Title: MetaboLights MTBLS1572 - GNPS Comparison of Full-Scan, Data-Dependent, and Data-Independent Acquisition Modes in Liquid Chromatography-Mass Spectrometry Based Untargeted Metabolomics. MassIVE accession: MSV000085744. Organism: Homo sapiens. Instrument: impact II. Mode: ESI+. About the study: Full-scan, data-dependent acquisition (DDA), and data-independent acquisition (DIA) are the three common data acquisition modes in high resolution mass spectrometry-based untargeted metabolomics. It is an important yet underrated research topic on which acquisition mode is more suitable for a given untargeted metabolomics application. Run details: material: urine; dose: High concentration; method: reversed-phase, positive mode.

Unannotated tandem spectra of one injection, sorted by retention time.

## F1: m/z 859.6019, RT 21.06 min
469.330 = 1000, 413.266 = 952, 470.334 = 395, 414.271 = 258, 471.337 = 55

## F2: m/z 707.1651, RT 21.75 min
707.169 = 1000, 357.070 = 22, 373.098 = 20, 73.048 = 18

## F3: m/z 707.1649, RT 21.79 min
707.169 = 1000, 357.071 = 28, 73.047 = 21, 223.065 = 21, 373.101 = 20, 356.072 = 19, 358.068 = 19, 447.118 = 18, 355.071 = 17, 372.102 = 16, 371.102 = 15, 224.065 = 13, 448.119 = 13, 374.102 = 12, 446.119 = 11, 431.090 = 10, 225.060 = 9, 343.015 = 8

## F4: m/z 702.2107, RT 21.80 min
371.102 = 1000, 355.070 = 969, 223.064 = 606, 445.121 = 583, 73.047 = 469, 372.102 = 319, 359.029 = 312, 429.089 = 310, 299.062 = 286, 356.071 = 285, 281.052 = 272, 446.120 = 240, 341.018 = 214, 357.068 = 189, 297.083 = 188, 373.098 = 173, 149.045 = 162, 285.010 = 161

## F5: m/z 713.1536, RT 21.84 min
711.167 = 1000, 710.168 = 683, 713.164 = 118

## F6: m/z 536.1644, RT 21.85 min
503.108 = 1000, 299.063 = 985, 281.052 = 931, 149.046 = 856, 73.047 = 777, 147.066 = 534, 519.140 = 506, 504.109 = 412, 167.056 = 325, 505.107 = 308, 536.166 = 284, 415.038 = 275, 300.064 = 266, 282.052 = 233, 520.141 = 229, 344.977 = 197, 91.058 = 194, 521.139 = 185

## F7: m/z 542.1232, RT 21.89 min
542.123 = 1000, 73.047 = 181, 507.108 = 152, 283.050 = 125, 506.105 = 108, 284.050 = 102, 301.058 = 99, 523.138 = 93, 302.060 = 87, 540.164 = 86

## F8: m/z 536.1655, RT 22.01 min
299.062 = 1000, 503.108 = 864, 73.047 = 855, 281.051 = 828, 149.046 = 773, 147.066 = 553, 519.138 = 455, 504.109 = 358, 536.165 = 303, 167.056 = 264, 505.106 = 255, 415.037 = 220, 282.052 = 215, 300.063 = 206, 91.057 = 203, 520.140 = 200, 344.976 = 162, 521.136 = 144

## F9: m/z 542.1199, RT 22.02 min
542.123 = 1000, 73.047 = 185, 507.105 = 174, 301.059 = 164, 540.161 = 119, 64.978 = 116, 302.060 = 111, 283.051 = 99, 149.046 = 93, 506.110 = 91, 284.049 = 86, 523.134 = 79, 303.054 = 74

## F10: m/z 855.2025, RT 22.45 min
855.205 = 1000, 357.069 = 41, 355.070 = 38, 852.245 = 37, 356.072 = 35, 853.247 = 30, 371.101 = 29, 372.103 = 25, 373.098 = 24, 431.086 = 23, 447.118 = 22, 73.048 = 16, 223.065 = 15, 358.069 = 13

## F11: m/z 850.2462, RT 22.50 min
355.070 = 1000, 371.101 = 597, 445.120 = 393, 850.247 = 375, 356.071 = 330, 223.065 = 306, 429.090 = 301, 372.101 = 286, 359.028 = 203, 357.069 = 202, 299.062 = 183, 281.052 = 172, 446.122 = 142, 341.019 = 137, 373.100 = 114, 73.047 = 110, 447.118 = 104, 297.082 = 98

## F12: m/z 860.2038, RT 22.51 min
857.205 = 1000, 858.206 = 817, 860.204 = 210, 856.202 = 28

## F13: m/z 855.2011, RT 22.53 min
855.205 = 1000, 355.070 = 58, 357.069 = 50, 852.251 = 40, 356.071 = 39, 853.246 = 32, 371.101 = 31, 373.100 = 26, 223.064 = 26, 372.103 = 23, 358.070 = 22, 447.120 = 22, 431.087 = 16, 73.047 = 15, 149.045 = 14, 817.212 = 14, 445.120 = 12, 343.017 = 11

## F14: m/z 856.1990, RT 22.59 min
856.207 = 1000, 853.250 = 27, 357.067 = 23, 373.103 = 19, 355.071 = 17, 356.071 = 17, 371.102 = 16, 854.244 = 15, 73.047 = 14, 358.069 = 12

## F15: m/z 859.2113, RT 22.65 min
857.207 = 1000, 856.208 = 681, 859.202 = 226

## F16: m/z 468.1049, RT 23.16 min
468.103 = 1000, 329.171 = 111

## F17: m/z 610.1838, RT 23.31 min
610.185 = 1000, 355.070 = 964, 73.047 = 667, 356.071 = 308, 221.085 = 270, 299.061 = 220, 285.011 = 210, 91.057 = 208, 239.096 = 196, 147.066 = 193, 149.046 = 181, 266.999 = 178, 281.052 = 173, 357.069 = 161, 577.131 = 102, 418.997 = 88, 373.080 = 86, 167.057 = 78

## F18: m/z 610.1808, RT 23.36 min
355.069 = 1000, 610.184 = 994, 73.047 = 973, 356.071 = 258, 221.085 = 241, 91.057 = 239, 285.010 = 234, 149.046 = 211, 281.052 = 200, 239.096 = 196, 357.067 = 189, 299.063 = 188, 267.000 = 172, 147.066 = 167, 167.056 = 122, 418.995 = 98, 415.037 = 88, 400.986 = 83

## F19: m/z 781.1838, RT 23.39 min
781.187 = 1000, 373.099 = 38

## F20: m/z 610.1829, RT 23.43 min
610.183 = 1000, 355.069 = 849, 73.047 = 684, 356.071 = 277, 221.084 = 255, 149.046 = 229, 239.095 = 214, 91.058 = 199, 299.062 = 188, 281.052 = 180, 285.009 = 160, 357.069 = 157, 147.066 = 148, 267.000 = 138, 167.056 = 99, 400.985 = 93, 418.994 = 81, 577.128 = 77

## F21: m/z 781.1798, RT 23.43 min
781.187 = 1000, 357.068 = 30, 373.100 = 24, 355.071 = 23, 371.103 = 18, 223.064 = 16, 372.102 = 16, 356.072 = 16, 447.119 = 12, 73.047 = 12, 779.228 = 12, 224.064 = 11, 431.086 = 11, 225.061 = 11, 358.070 = 10, 778.231 = 10, 281.052 = 9, 446.122 = 9

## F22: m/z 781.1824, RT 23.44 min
781.188 = 1000, 357.069 = 32, 355.069 = 26, 223.065 = 20, 372.101 = 19, 356.071 = 18, 779.232 = 18, 778.233 = 16, 373.100 = 16, 371.103 = 16, 447.122 = 13, 73.047 = 11, 358.069 = 11, 299.063 = 9, 374.097 = 9, 505.106 = 8, 743.192 = 8, 361.023 = 8

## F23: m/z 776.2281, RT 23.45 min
355.070 = 1000, 371.101 = 816, 445.121 = 438, 223.064 = 365, 356.071 = 348, 73.047 = 302, 299.061 = 255, 429.089 = 235, 372.102 = 231, 359.028 = 229, 281.051 = 227, 776.229 = 211, 341.018 = 194, 373.099 = 187, 357.069 = 181, 503.107 = 168, 297.082 = 163, 446.121 = 147

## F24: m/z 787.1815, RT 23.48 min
785.184 = 1000, 784.186 = 888, 787.186 = 147

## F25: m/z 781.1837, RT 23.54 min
781.187 = 1000, 357.069 = 29, 373.101 = 26, 371.102 = 19, 447.116 = 18, 355.070 = 18, 73.047 = 16, 356.073 = 16, 778.228 = 14, 372.100 = 14, 374.102 = 12, 779.228 = 12, 223.065 = 11, 343.017 = 10, 358.068 = 10, 431.089 = 10, 448.121 = 10, 224.064 = 9

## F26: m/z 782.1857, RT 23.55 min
782.188 = 1000, 373.099 = 13, 357.068 = 12, 356.071 = 11, 374.098 = 11, 372.100 = 10, 780.235 = 9

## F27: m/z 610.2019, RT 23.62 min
73.047 = 1000, 355.070 = 957, 356.071 = 340, 221.084 = 316, 91.058 = 315, 149.045 = 283, 285.009 = 252, 239.094 = 248, 267.000 = 246, 299.062 = 238, 357.066 = 236, 281.051 = 228, 147.066 = 190, 167.057 = 188, 418.996 = 136, 400.984 = 135, 577.126 = 91, 74.048 = 80

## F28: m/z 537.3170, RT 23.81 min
469.330 = 1000, 470.333 = 300, 471.339 = 66, 189.017 = 58, 329.173 = 54

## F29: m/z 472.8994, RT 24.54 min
64.977 = 1000, 200.953 = 710, 90.977 = 563, 226.951 = 166, 336.927 = 133, 158.965 = 127, 135.002 = 40

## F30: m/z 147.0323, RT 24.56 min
124.015 = 1000, 106.005 = 345, 62.929 = 315, 121.966 = 272, 64.927 = 256, 123.964 = 208, 80.993 = 177, 100.999 = 164, 99.004 = 161, 64.978 = 111, 62.982 = 109, 82.989 = 108, 142.026 = 107, 60.987 = 101, 78.998 = 82, 92.984 = 66, 131.962 = 60, 97.007 = 58

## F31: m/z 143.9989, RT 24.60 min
124.015 = 1000, 62.929 = 751, 121.966 = 418, 106.004 = 310, 80.993 = 298, 99.003 = 290, 100.999 = 263, 64.927 = 244, 78.997 = 234, 60.987 = 222, 64.978 = 200, 62.982 = 191, 82.989 = 164, 97.008 = 124, 90.988 = 119, 131.962 = 113, 142.026 = 112, 123.965 = 92

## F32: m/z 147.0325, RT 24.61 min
124.015 = 1000, 106.004 = 339, 80.993 = 173, 100.999 = 137, 99.003 = 134, 62.929 = 133, 64.927 = 131, 64.978 = 118, 121.966 = 116, 60.986 = 114, 62.982 = 97, 82.988 = 96, 123.965 = 95, 142.026 = 89, 78.997 = 86, 97.008 = 58, 90.989 = 57, 92.984 = 51

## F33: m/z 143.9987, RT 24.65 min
124.016 = 1000, 62.929 = 770, 121.967 = 380, 80.993 = 353, 106.005 = 351, 99.004 = 322, 100.999 = 301, 78.997 = 297, 64.927 = 283, 60.986 = 250, 62.982 = 215, 122.020 = 210, 56.942 = 164, 82.988 = 159, 97.008 = 156, 90.989 = 140, 64.978 = 135, 131.963 = 125

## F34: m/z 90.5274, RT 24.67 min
57.935 = 1000, 59.930 = 365, 55.934 = 338, 72.937 = 199, 87.004 = 182, 56.964 = 70, 88.005 = 69, 80.035 = 55, 61.928 = 49, 84.003 = 49, 71.029 = 39, 77.013 = 38, 74.999 = 35, 89.001 = 32

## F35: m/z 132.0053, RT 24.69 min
97.010 = 1000, 88.004 = 670, 57.935 = 583, 106.015 = 421, 98.008 = 375, 116.972 = 326, 115.965 = 299, 89.002 = 256, 59.930 = 244, 107.013 = 186, 78.999 = 168, 118.968 = 132, 117.960 = 127, 126.968 = 104, 99.005 = 104, 80.993 = 103, 79.997 = 63, 124.965 = 59

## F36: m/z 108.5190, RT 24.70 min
57.935 = 1000, 97.010 = 741, 87.004 = 733, 88.005 = 620, 99.948 = 297, 96.010 = 295, 106.015 = 293, 72.937 = 277, 55.934 = 263, 78.999 = 159, 77.999 = 143, 90.948 = 136, 74.998 = 75, 84.002 = 66, 71.940 = 56, 101.948 = 52, 86.007 = 46, 74.938 = 37

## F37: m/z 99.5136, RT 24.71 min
56.965 = 1000, 88.023 = 758, 79.018 = 337, 97.029 = 274, 57.935 = 171, 70.013 = 167, 59.930 = 99, 61.007 = 64, 55.935 = 50, 72.937 = 43, 97.011 = 43, 74.975 = 33, 77.017 = 31, 87.004 = 30, 65.964 = 27, 74.937 = 27, 59.007 = 20

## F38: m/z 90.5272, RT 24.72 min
57.935 = 1000, 55.934 = 938, 72.937 = 689, 59.930 = 419, 87.005 = 352, 88.004 = 90, 61.928 = 88, 84.003 = 80, 71.940 = 74, 74.997 = 70, 81.938 = 66, 71.029 = 63, 56.965 = 62, 77.013 = 45, 54.938 = 43, 77.999 = 41, 89.004 = 35, 80.035 = 32

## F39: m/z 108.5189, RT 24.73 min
87.004 = 1000, 96.009 = 396, 99.948 = 372, 72.937 = 336, 55.934 = 323, 57.935 = 275, 97.010 = 240, 77.999 = 212, 88.004 = 198, 90.948 = 170, 106.015 = 94, 86.007 = 50, 78.999 = 50, 81.937 = 49, 74.998 = 41, 100.944 = 35, 84.003 = 32, 105.014 = 30

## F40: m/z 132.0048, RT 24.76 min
97.010 = 1000, 57.935 = 550, 106.016 = 422, 98.008 = 397, 88.004 = 397, 99.004 = 375, 80.993 = 368, 87.004 = 330, 116.972 = 272, 78.998 = 259, 115.965 = 255, 72.937 = 234, 60.987 = 198, 96.009 = 197, 84.960 = 196, 62.929 = 193, 89.002 = 191, 67.935 = 185

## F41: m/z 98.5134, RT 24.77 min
55.934 = 1000, 72.938 = 693, 87.005 = 613, 90.948 = 448, 96.010 = 296, 57.935 = 249, 89.964 = 131, 77.999 = 108, 71.953 = 104, 88.024 = 102, 71.929 = 89, 97.011 = 79, 81.938 = 76, 59.931 = 59

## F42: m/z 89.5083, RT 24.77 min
55.934 = 1000, 72.937 = 665, 87.004 = 479, 57.935 = 164, 81.938 = 105, 59.930 = 59, 70.942 = 57, 53.939 = 53, 77.999 = 40, 56.934 = 30, 74.997 = 25, 71.941 = 23

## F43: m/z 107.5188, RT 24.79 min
87.004 = 1000, 96.010 = 403, 99.948 = 365, 55.934 = 345, 72.937 = 345, 77.999 = 203, 90.948 = 165, 86.007 = 72, 81.938 = 47, 95.012 = 35, 82.997 = 32, 97.953 = 31, 100.944 = 30, 70.942 = 30, 105.015 = 29, 53.939 = 20

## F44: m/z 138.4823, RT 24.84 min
67.935 = 1000, 55.934 = 405, 56.942 = 379, 72.937 = 267, 99.948 = 263, 54.947 = 186, 51.940 = 169, 90.948 = 151, 68.943 = 146, 108.960 = 83, 65.940 = 67, 68.935 = 67, 102.948 = 67, 113.964 = 61, 126.973 = 53, 85.945 = 51, 84.938 = 50

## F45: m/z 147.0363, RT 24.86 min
124.015 = 1000, 80.993 = 348, 106.005 = 342, 99.004 = 292, 100.999 = 264, 60.986 = 250, 82.988 = 194, 62.982 = 192, 78.997 = 170, 64.978 = 167, 97.008 = 135, 90.989 = 120, 122.020 = 111, 142.026 = 94, 104.009 = 83, 92.984 = 69, 120.991 = 69, 62.929 = 65

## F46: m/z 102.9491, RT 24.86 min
56.965 = 1000, 88.023 = 784, 97.028 = 453, 79.018 = 404, 70.013 = 109, 77.016 = 102, 80.992 = 90, 90.019 = 78, 86.022 = 71

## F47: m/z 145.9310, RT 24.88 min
124.015 = 1000, 80.993 = 396, 106.005 = 325, 99.003 = 296, 78.997 = 247, 62.982 = 226, 100.999 = 225, 60.987 = 216, 122.020 = 205, 82.988 = 186, 64.978 = 172, 97.008 = 141, 104.009 = 115, 88.992 = 96, 142.026 = 90, 92.984 = 75, 90.989 = 74, 62.929 = 61

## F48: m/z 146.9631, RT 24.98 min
124.015 = 1000, 80.993 = 312, 99.004 = 273, 100.999 = 269, 106.005 = 268, 60.987 = 251, 62.982 = 212, 64.978 = 188, 78.997 = 187, 82.989 = 170, 122.020 = 140, 142.026 = 113, 90.988 = 111, 88.992 = 93, 92.984 = 83, 97.008 = 77, 104.009 = 73, 55.935 = 53

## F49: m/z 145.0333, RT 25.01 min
124.015 = 1000, 80.993 = 367, 106.005 = 339, 100.999 = 290, 99.003 = 248, 78.997 = 247, 122.020 = 234, 60.986 = 219, 82.988 = 215, 62.982 = 183, 104.008 = 158, 97.008 = 154, 64.978 = 132, 90.988 = 96, 142.026 = 91, 88.993 = 78, 56.942 = 66, 55.934 = 63

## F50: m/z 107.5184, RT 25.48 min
87.004 = 1000, 96.010 = 594, 55.934 = 265, 72.937 = 263, 99.948 = 254, 90.948 = 157, 77.999 = 145, 95.012 = 78, 105.015 = 74

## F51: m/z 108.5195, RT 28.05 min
87.004 = 1000, 96.009 = 680, 99.948 = 460, 72.937 = 402, 55.934 = 369, 57.935 = 214, 90.948 = 180, 97.010 = 132, 77.999 = 121, 106.016 = 95, 88.003 = 65, 95.012 = 61, 86.007 = 57, 71.940 = 52

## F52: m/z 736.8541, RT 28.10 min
226.951 = 1000, 90.977 = 520, 430.914 = 332, 362.926 = 327, 158.965 = 316, 498.901 = 110, 566.888 = 110, 702.864 = 86, 634.878 = 70, 294.939 = 57, 227.955 = 35, 363.932 = 27, 431.917 = 26
